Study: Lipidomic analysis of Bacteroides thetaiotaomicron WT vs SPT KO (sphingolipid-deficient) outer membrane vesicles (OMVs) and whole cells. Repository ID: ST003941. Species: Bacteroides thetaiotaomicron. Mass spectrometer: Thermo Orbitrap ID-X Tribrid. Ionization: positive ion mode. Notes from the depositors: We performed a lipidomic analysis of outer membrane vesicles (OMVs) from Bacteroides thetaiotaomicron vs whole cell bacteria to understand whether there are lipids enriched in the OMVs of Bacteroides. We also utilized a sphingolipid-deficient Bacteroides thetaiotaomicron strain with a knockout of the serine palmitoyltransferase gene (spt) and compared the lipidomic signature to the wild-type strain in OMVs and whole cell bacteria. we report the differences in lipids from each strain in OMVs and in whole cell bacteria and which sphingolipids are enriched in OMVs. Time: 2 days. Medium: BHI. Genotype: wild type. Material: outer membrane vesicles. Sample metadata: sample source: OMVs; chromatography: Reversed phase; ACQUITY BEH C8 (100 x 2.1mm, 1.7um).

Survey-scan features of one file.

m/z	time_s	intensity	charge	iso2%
485.857	314	6.3e4	-	-
659.571	314	6.3e4	-	-
499.872	314	6.2e4	-	-
585.427	314	5.5e4	-	-
460.239	314	5.4e4	-	-
1012.616	315	3.8e5	1	-
694.803	315	1.5e5	-	-
682.363	315	1.4e5	-	-
667.274	315	1.3e5	2	-
331.284	315	1.2e5	-	-
824.426	315	1.1e5	-	-
488.899	315	1.0e5	-	-
284.937	315	1.0e5	-	-
803.261	315	8.2e4	-	-
484.856	315	8.1e4	-	-
372.907	315	7.8e4	-	-
724.267	315	7.5e4	-	-
512.416	315	7.0e4	-	-
468.390	315	6.9e4	-	-
825.216	315	6.8e4	-	-
303.309	315	6.0e4	-	-
356.316	315	6.0e4	-	-
648.297	315	5.3e4	-	-
780.295	315	5.1e4	-	-
313.274	315	2.8e5	1	-
336.326	315	2.5e5	-	-
990.635	315	1.3e5	-	-
319.299	315	8.8e4	-	-
442.868	315	7.7e4	-	-
744.265	315	6.8e4	-	-
718.324	315	5.8e4	-	-
430.389	315	5.7e4	-	-
672.525	316	3.5e5	1	-
945.575	316	6.2e4	-	-
644.264	316	5.9e4	-	-
550.870	316	5.2e4	-	-
417.336	316	9.0e4	1	-
457.329	316	2.6e5	1	-
918.577	316	2.2e5	1	19
940.559	317	3.0e5	1	19
284.295	317	5.3e4	-	-
265.253	317	8.8e4	-	-
391.342	318	3.8e5	1	-
435.368	318	1.5e5	1	-
239.149	318	8.1e4	-	-
578.437	318	1.9e5	2	-
378.334	318	6.9e4	-	-
329.194	318	3.7e5	1	6
338.342	318	9.2e4	-	-
379.282	320	7.2e4	-	-
614.448	320	5.0e4	2	-
347.316	321	5.7e4	1	-
427.390	324	1.8e5	1	-
449.372	324	8.8e4	-	-
367.282	324	1.5e5	1	-
340.394	324	1.5e5	1	-
381.261	326	9.0e4	1	-
385.235	326	3.2e5	1	-
379.282	326	1.0e5	1	-
363.253	327	1.3e5	1	-
608.461	328	5.7e4	-	-
270.921	328	1.0e5	-	-
539.256	329	6.4e4	1	-
474.884	330	8.7e4	-	-
607.458	330	2.0e5	2	-
327.289	330	7.7e4	1	-
419.208	331	7.4e4	-	-
345.300	331	6.3e4	-	-
665.487	331	1.7e5	1	12
496.898	332	5.9e4	-	-
444.380	333	3.7e5	1	-
406.293	333	3.7e5	1	-
243.196	333	3.0e5	1	-
771.646	333	2.3e5	1	14
211.169	333	1.7e5	1	-
221.175	333	8.1e4	1	-
334.308	333	5.5e4	-	-
222.183	333	5.2e4	-	-
256.227	334	7.0e4	-	-
249.185	334	5.7e4	-	-
355.332	336	8.5e4	1	-
547.403	336	5.3e4	1	-
602.357	337	1.4e5	1	-
450.873	337	8.4e4	-	-
597.401	337	1.4e5	1	-
625.130	337	5.1e4	-	-
445.185	338	2.1e5	1	-
499.157	338	1.1e5	1	-
535.128	338	1.0e5	1	-
549.144	338	9.5e4	1	-
543.127	338	9.4e4	1	-
513.172	338	7.9e4	1	-
529.111	338	7.1e4	1	-
597.099	338	6.8e4	1	-
453.184	338	6.6e4	-	-
491.265	338	5.9e4	-	-
807.334	338	5.2e4	1	-
377.198	338	3.4e5	1	-
327.221	338	3.2e5	1	-
431.169	338	2.5e5	1	-
439.168	338	2.4e5	1	-
551.435	338	2.3e5	1	-
507.155	338	2.3e5	1	-
355.216	338	2.2e5	1	-
573.417	338	2.0e5	1	-
635.387	338	1.9e5	1	-
641.404	338	1.7e5	1	-
313.205	338	1.6e5	1	-
493.140	338	1.6e5	1	-
354.232	338	1.4e5	1	-
301.211	338	1.4e5	-	-
717.391	338	1.2e5	1	-
561.460	338	1.2e5	1	-
649.403	338	9.4e4	1	-
611.114	338	9.2e4	1	-
745.363	338	7.6e4	1	-
851.639	338	7.3e4	-	-
709.392	338	7.2e4	1	-
913.610	338	6.7e4	1	-
539.478	338	6.7e4	-	-
821.349	338	6.6e4	1	-
759.379	338	6.0e4	1	-
753.362	338	5.9e4	1	-
459.201	338	5.6e4	-	-
845.623	338	5.2e4	-	-
555.333	339	2.7e5	1	-
425.153	339	2.2e5	1	-
703.375	339	1.4e5	1	-
341.200	339	1.0e5	-	-
521.171	339	9.5e4	-	-
655.420	339	7.5e4	1	-
739.346	339	7.3e4	1	-
642.515	339	6.4e4	1	-
513.253	339	6.0e4	-	-
587.249	339	5.8e4	-	-
575.143	339	5.8e4	-	-
971.570	339	3.5e5	1	21
363.172	339	1.9e5	1	-
506.339	339	1.5e5	1	-
993.552	339	1.1e5	1	-
791.467	339	8.6e4	1	-
769.485	339	7.7e4	1	-
598.489	339	6.5e4	1	-
1029.623	339	6.4e4	1	-
251.047	339	5.2e4	-	-
591.404	339	3.6e5	1	6
617.131	339	5.2e4	-	-
581.232	340	1.3e5	1	-
573.265	340	1.0e5	1	-
328.321	340	9.3e4	1	-
577.297	340	9.0e4	1	-
404.301	340	6.8e4	-	-
554.463	340	6.7e4	-	-
595.247	340	6.4e4	1	-
350.303	340	5.5e4	-	-
663.235	340	5.1e4	1	-
542.478	340	2.8e5	1	8
409.256	340	1.2e5	1	-
510.436	340	5.7e4	1	-
649.219	340	5.7e4	1	-
389.197	340	5.1e4	-	-
369.348	341	1.3e5	1	-
665.487	341	5.1e4	1	-
667.502	341	9.0e4	1	-
636.479	341	1.9e5	2	-
221.175	341	9.7e4	1	-
740.552	341	6.8e4	1	-
244.191	342	3.5e5	1	-
444.380	342	2.9e5	1	-
424.283	342	2.8e5	1	-
242.211	342	2.6e5	1	-
771.646	342	2.4e5	1	14
243.195	342	2.3e5	1	28
226.180	342	1.3e5	1	-
211.169	342	1.2e5	-	-
259.190	342	9.7e4	1	-
294.168	342	7.9e4	-	-
256.227	342	6.2e4	-	-
222.183	342	5.6e4	-	-
249.170	342	5.2e4	-	-
696.526	343	7.5e4	1	-
652.500	343	9.5e4	1	-
608.473	343	8.3e4	1	-
672.489	343	5.9e4	-	-
306.277	344	2.0e5	1	-
406.329	344	1.2e5	1	-
425.324	344	1.0e5	1	-
356.292	344	2.2e5	1	-
334.310	344	2.1e5	1	-
323.292	344	1.4e5	1	-
338.342	344	1.2e5	1	-
564.447	344	6.1e4	1	-
755.532	345	6.0e4	2	-
297.046	345	5.7e4	-	-
496.898	345	5.4e4	-	-
676.503	346	1.8e5	1	10
297.082	346	6.4e4	-	-
338.305	346	5.3e4	-	-
711.505	347	1.8e5	2	-
733.519	347	1.1e5	2	-
458.421	347	5.1e4	-	-
381.298	347	1.9e5	1	-
679.502	348	3.6e5	1	9
689.492	348	2.3e5	2	-
667.479	348	3.1e5	2	-
645.466	349	3.6e5	2	-
623.453	349	3.9e5	2	-
564.460	349	2.4e5	1	-
542.478	349	7.3e4	-	-
544.494	350	1.8e5	1	-
619.502	350	5.2e4	1	-
962.735	351	6.1e4	-	-
309.279	351	9.6e4	1	-
557.414	351	3.7e5	2	-
1096.793	351	6.5e4	1	-
535.401	352	3.0e5	2	-
371.101	352	9.4e4	1	18
554.176	352	7.8e4	1	25
513.387	353	2.3e5	2	-
1008.741	353	7.6e4	1	-
1052.767	353	6.4e4	1	-
491.374	353	1.7e5	2	-
964.715	353	9.0e4	1	-
293.284	354	8.4e4	1	-
665.500	354	1.8e5	1	-
469.361	354	1.3e5	2	-
920.688	354	9.7e4	1	-
397.272	354	7.9e4	1	-
690.601	354	6.4e4	1	-
341.305	355	3.4e5	1	-
359.316	355	3.0e5	1	-
553.494	355	2.0e5	1	-
447.348	355	6.4e4	2	-
739.606	355	6.3e4	-	-
876.662	355	1.1e5	1	16
666.002	355	1.4e5	-	-
832.636	355	1.2e5	1	-
377.198	355	5.5e4	-	-
343.210	356	1.1e5	1	-
491.292	356	2.1e5	1	9
788.610	357	1.3e5	1	10
744.584	357	1.4e5	1	-
700.557	358	1.3e5	1	-
701.484	358	5.8e4	1	-
717.449	358	5.4e4	-	-
641.474	358	5.3e4	1	-
681.518	359	3.8e5	1	9
656.531	359	1.2e5	1	-
612.505	359	1.1e5	1	-
690.518	360	7.9e4	1	-
654.369	360	5.2e4	-	-
351.287	360	1.7e5	1	-
568.479	360	9.3e4	1	-
594.413	361	8.9e4	1	-
542.478	361	7.8e4	1	-
524.452	361	7.3e4	1	-
428.911	361	5.3e4	-	-
371.292	361	4.0e5	1	-
564.460	361	3.0e5	1	7
425.215	361	7.3e4	-	-
299.273	361	6.9e4	1	-
1020.777	362	5.8e4	-	-
519.907	362	5.5e4	-	-
420.912	363	8.2e4	-	-
474.884	364	9.1e4	-	-
408.381	365	1.7e5	1	-
386.399	365	1.2e5	1	-
519.406	365	7.9e4	-	-
715.500	365	8.2e4	1	-
731.465	365	6.4e4	1	-
279.159	365	8.9e4	-	-
429.240	365	8.8e4	1	-
409.293	366	9.9e4	1	-
442.868	366	8.1e4	-	-
489.334	367	1.4e5	1	-
491.350	367	1.3e5	1	-
451.357	367	8.5e4	1	-
301.289	367	7.3e4	-	-
374.282	367	7.3e4	-	-
695.023	367	1.1e5	1	-
399.230	367	1.5e5	1	-
369.352	367	1.2e5	1	-
377.248	367	6.9e4	-	-
643.489	368	1.2e5	1	-
589.492	369	2.6e5	1	-
567.510	369	1.0e5	1	-
564.460	369	2.1e5	1	-
474.313	369	5.2e4	-	-
484.856	370	6.2e4	-	-
337.308	370	5.9e4	-	-
575.434	371	9.3e4	1	-
393.298	371	2.7e5	1	-
436.340	371	5.9e4	1	-
371.316	372	2.2e5	1	-
478.839	372	5.5e4	-	-
504.838	372	5.5e4	-	-
637.306	372	3.2e5	1	10
761.485	372	1.6e5	1	-
695.359	372	9.6e4	1	-
766.441	373	1.3e5	1	13
488.900	373	7.0e4	-	-
479.211	373	5.8e4	-	-
352.321	373	1.1e5	1	-
460.868	373	5.2e4	-	-
478.368	374	2.6e5	1	-
324.326	374	1.4e5	1	-
483.324	374	9.1e4	1	-
346.308	374	7.2e4	1	-
608.465	374	6.1e4	-	-
468.867	374	1.6e5	-	-
462.257	375	6.8e4	-	-
428.852	375	6.5e4	-	-
594.471	375	5.5e4	1	-
456.299	375	5.5e4	-	-
1078.819	376	6.4e4	-	-
717.516	376	2.1e5	1	8
733.481	376	1.8e5	1	11
548.427	376	1.3e5	2	-
535.397	376	1.0e5	1	-
801.468	376	9.3e4	1	-
739.498	376	7.6e4	1	-
461.255	377	3.1e5	-	-
507.345	377	5.9e4	1	-
723.542	379	1.2e5	2	-
427.282	379	2.2e5	1	-
452.870	379	1.8e5	-	-
450.873	379	8.2e4	-	-
454.867	380	1.5e5	-	-
639.146	380	1.0e5	1	-
527.188	380	9.7e4	1	-
707.133	380	6.3e4	-	-
405.229	380	3.1e5	1	-
473.216	380	2.0e5	1	-
453.184	380	2.0e5	1	-
521.171	380	1.6e5	1	-
405.300	380	1.4e5	1	-
382.263	380	1.2e5	1	-
691.450	380	1.1e5	1	-
369.231	380	9.1e4	-	-
549.203	380	8.9e4	1	-
657.505	380	8.2e4	1	-
563.323	380	7.0e4	1	-
459.201	381	2.4e5	1	-
355.252	381	2.3e5	1	-
535.187	381	2.1e5	1	-
467.200	381	2.0e5	1	-
629.480	381	2.0e5	1	-
383.247	381	2.0e5	1	-
607.498	381	1.8e5	1	-
697.467	381	1.1e5	1	-
341.236	381	1.1e5	1	-
759.438	381	9.7e4	1	-
329.243	381	9.2e4	-	-
773.453	381	8.7e4	1	-
625.130	381	7.8e4	1	-
495.172	381	7.3e4	1	-
557.143	381	6.9e4	1	-
481.215	381	6.7e4	-	-
705.466	381	6.3e4	-	-
645.163	381	6.3e4	1	-
630.578	381	6.2e4	1	-
801.426	381	6.1e4	1	-
765.455	381	6.0e4	1	-
256.227	381	5.7e4	-	-
653.162	381	5.7e4	-	-
509.188	381	5.7e4	-	-
745.491	381	1.8e5	1	-
432.332	381	1.2e5	1	-
563.160	381	1.2e5	1	-
577.175	381	1.1e5	1	-
571.158	381	8.6e4	1	-
541.204	381	8.3e4	1	-
628.563	381	7.1e4	1	-
530.442	381	7.0e4	-	-
437.288	382	1.5e5	1	-
750.446	382	1.1e5	1	14
535.397	382	1.1e5	-	-
521.381	383	9.8e4	1	-
422.397	383	8.5e4	1	-
400.415	384	6.7e4	1	-
578.476	384	2.4e5	1	-
610.481	384	1.4e5	1	-
656.478	384	5.5e4	1	-
747.534	384	1.0e5	2	-
483.347	384	6.1e4	1	-
725.521	385	1.3e5	2	-
603.507	385	6.0e4	-	-
426.879	385	5.7e4	-	-
558.367	385	5.5e4	-	-
334.308	386	3.1e5	1	-
703.508	386	1.8e5	2	-
681.495	386	2.3e5	2	-
432.896	386	5.4e4	-	-
659.482	387	3.0e5	2	-
544.457	388	1.6e5	1	-
535.397	388	1.2e5	1	-
509.420	388	8.5e4	1	-
678.471	388	5.3e4	1	-
637.469	388	3.4e5	2	-
439.282	388	1.3e5	-	-
